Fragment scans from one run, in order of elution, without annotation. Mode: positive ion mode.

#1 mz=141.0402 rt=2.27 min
strong (>30%): 86.0038 95.0089
medium (5-30%): 76.9986 79.0216
weak (<5%): 56.9654 109.0193

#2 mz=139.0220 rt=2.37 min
strong (>30%): 116.0055
medium (5-30%): 56.9657 86.0042 95.0094 107.0003 125.0106
weak (<5%): 76.9988 79.0219 120.0016

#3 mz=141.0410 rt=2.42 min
strong (>30%): 86.0042 95.0094
medium (5-30%): 76.9990 79.0220
weak (<5%): 56.9657 109.0198

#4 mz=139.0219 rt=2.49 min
strong (>30%): 116.0056
medium (5-30%): 56.9657 86.0042 95.0094 107.0003 125.0107
weak (<5%): 76.9989 79.0220 120.0018

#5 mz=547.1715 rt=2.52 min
strong (>30%): 467.1779 547.1707
weak (<5%): 276.0296

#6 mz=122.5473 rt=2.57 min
strong (>30%): 56.9658 79.0187 88.0239
medium (5-30%): 70.0134 81.0178

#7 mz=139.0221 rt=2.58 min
strong (>30%): 116.0057
medium (5-30%): 56.9658 76.9990 86.0043 95.0095 107.0005 125.0108
weak (<5%): 79.0220

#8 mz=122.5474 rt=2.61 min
strong (>30%): 56.9656 79.0185 88.0237
medium (5-30%): 70.0133 81.0176

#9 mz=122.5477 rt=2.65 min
strong (>30%): 56.9658 79.0188 88.0240
medium (5-30%): 70.0135 81.0179

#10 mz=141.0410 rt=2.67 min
strong (>30%): 86.0043 95.0095
medium (5-30%): 56.9657 76.9990 79.0220
weak (<5%): 109.0199

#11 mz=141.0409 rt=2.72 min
strong (>30%): 86.0042 95.0094
medium (5-30%): 56.9657 76.9990 79.0219 109.0198

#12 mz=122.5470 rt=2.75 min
strong (>30%): 79.0183 88.0235
medium (5-30%): 56.9655 70.0131 81.0174

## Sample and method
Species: Tabernaemontana crassa
Instrument: Q Exactive
Preparation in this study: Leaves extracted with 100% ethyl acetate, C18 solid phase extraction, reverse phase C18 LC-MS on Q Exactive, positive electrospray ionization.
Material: leaves
Extract: ethyl acetate (100%)
Method: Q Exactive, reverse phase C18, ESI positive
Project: sdiv ecometabolomics toydataset
